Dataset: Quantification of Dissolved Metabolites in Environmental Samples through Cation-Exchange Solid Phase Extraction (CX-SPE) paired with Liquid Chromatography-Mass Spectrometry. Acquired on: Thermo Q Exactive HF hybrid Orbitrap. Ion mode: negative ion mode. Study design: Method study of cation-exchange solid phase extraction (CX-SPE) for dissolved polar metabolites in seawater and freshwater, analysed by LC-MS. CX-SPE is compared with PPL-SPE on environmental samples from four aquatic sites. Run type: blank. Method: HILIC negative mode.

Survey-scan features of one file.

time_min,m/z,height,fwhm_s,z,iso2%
9.56,119.061,1.0e5,13,-,-
9.56,112.039,9.8e4,9,-,-
9.56,100.003,9.7e4,11,-,-
9.56,229.073,9.7e4,9,-,-
9.56,240.089,9.6e4,4,-,-
9.56,80.916,9.6e4,11,-,-
9.56,139.062,9.4e4,6,-,-
9.56,152.082,9.3e4,6,-,-
9.56,142.040,9.3e4,5,-,-
9.56,251.105,9.3e4,7,-,-
9.56,68.024,9.2e4,6,-,-
9.56,176.094,9.1e4,5,-,-
9.56,112.014,8.5e4,11,-,-
9.56,126.030,8.5e4,10,-,-
9.56,203.057,8.4e4,7,-,-
9.56,187.073,8.2e4,9,-,-
9.56,162.030,8.1e4,10,-,-
9.56,172.051,8.1e4,12,-,-
9.56,167.046,7.9e4,9,-,-
9.56,197.083,7.8e4,7,-,-
9.56,125.071,7.8e4,4,-,-
9.56,123.019,7.7e4,29,-,-
9.56,252.101,7.5e4,11,-,-
9.56,115.050,7.3e4,13,-,-
9.56,136.991,7.1e4,22,-,-
9.56,137.071,7.1e4,6,-,-
9.56,116.034,6.9e4,10,-,-
9.56,117.045,6.6e4,17,-,-
9.56,254.105,6.6e4,10,-,-
9.56,119.048,6.6e4,7,-,-
9.56,378.146,6.6e4,5,-,-
9.56,149.035,6.4e4,8,-,-
9.56,141.030,6.2e4,17,-,-
9.56,177.041,5.6e4,12,-,-
9.56,229.063,5.1e4,27,-,-
9.56,140.035,4.9e4,7,-,-
9.56,239.113,4.8e4,67,-,-
9.56,215.069,4.7e4,12,-,-
9.56,166.093,4.4e4,26,-,-
9.58,61.017,9.7e4,8,-,-
9.58,95.060,8.8e4,8,-,-
9.58,185.046,7.5e4,8,-,-
9.59,135.019,5.3e4,13,-,-
9.61,134.046,4.3e4,14,-,-
9.64,135.044,2.3e5,13,-,-
9.64,228.070,8.1e4,19,-,-
9.64,182.997,7.4e4,11,-,-
9.64,537.213,4.8e4,8,-,-
9.64,115.029,4.5e4,21,-,-
9.65,65.997,1.8e5,12,-,-
9.65,153.030,7.9e4,11,-,-
9.65,69.008,7.8e4,27,-,-
9.65,84.027,6.4e4,24,-,-
9.65,98.971,5.4e4,5,-,-
9.67,114.935,1.8e5,23,-,-
9.67,61.027,6.9e4,22,-,-
9.67,99.044,5.9e4,27,-,-
9.67,94.963,4.7e4,11,-,-
9.68,61.010,4.5e4,7,-,-
9.70,95.984,5.2e4,6,-,-
9.75,167.053,1.1e5,14,-,-
9.76,110.024,7.4e4,69,-,-
9.76,212.132,7.2e4,66,-,-
9.78,114.935,1.5e5,6,-,-
9.78,61.036,7.5e4,38,-,-
9.79,118.014,1.4e5,11,-,-
9.79,116.934,1.0e5,83,-,-
9.79,135.029,8.9e4,35,-,-
9.79,216.993,7.7e4,10,-,-
9.82,122.035,2.4e5,11,-,-
9.82,144.056,1.4e5,7,-,-
9.82,61.002,1.3e5,7,-,-
9.82,237.090,5.8e4,8,-,-
9.82,115.029,4.9e4,7,-,-
9.82,255.100,4.3e4,5,-,-
9.84,61.027,6.0e4,14,-,-
9.84,84.990,4.3e4,13,-,-
9.86,270.996,3.2e5,11,1,-
9.86,115.076,1.6e5,64,-,-
9.86,113.060,1.5e5,11,-,-
9.86,163.040,4.5e4,11,-,-
9.87,207.030,1.1e5,10,-,-
9.87,212.017,6.9e4,16,-,-
9.89,195.016,8.6e4,10,-,-
9.89,212.134,5.0e4,7,-,-
9.93,87.019,1.3e5,11,-,-
9.97,167.053,1.2e5,4,-,-
9.97,212.132,6.7e4,40,-,-
9.97,94.997,5.4e4,22,-,-
9.97,229.063,4.3e4,24,-,-
9.98,61.017,9.2e4,16,-,-
10.01,61.005,4.5e4,7,-,-
10.04,125.899,9.0e4,111,-,-
10.04,340.944,4.7e4,21,-,-
10.06,176.994,2.6e5,14,-,-
10.06,272.019,1.9e5,105,-,-
10.06,167.053,1.1e5,8,-,-
10.07,61.002,1.7e5,8,-,-
10.11,78.973,4.9e4,152,-,-
10.12,177.495,6.7e4,3,-,-
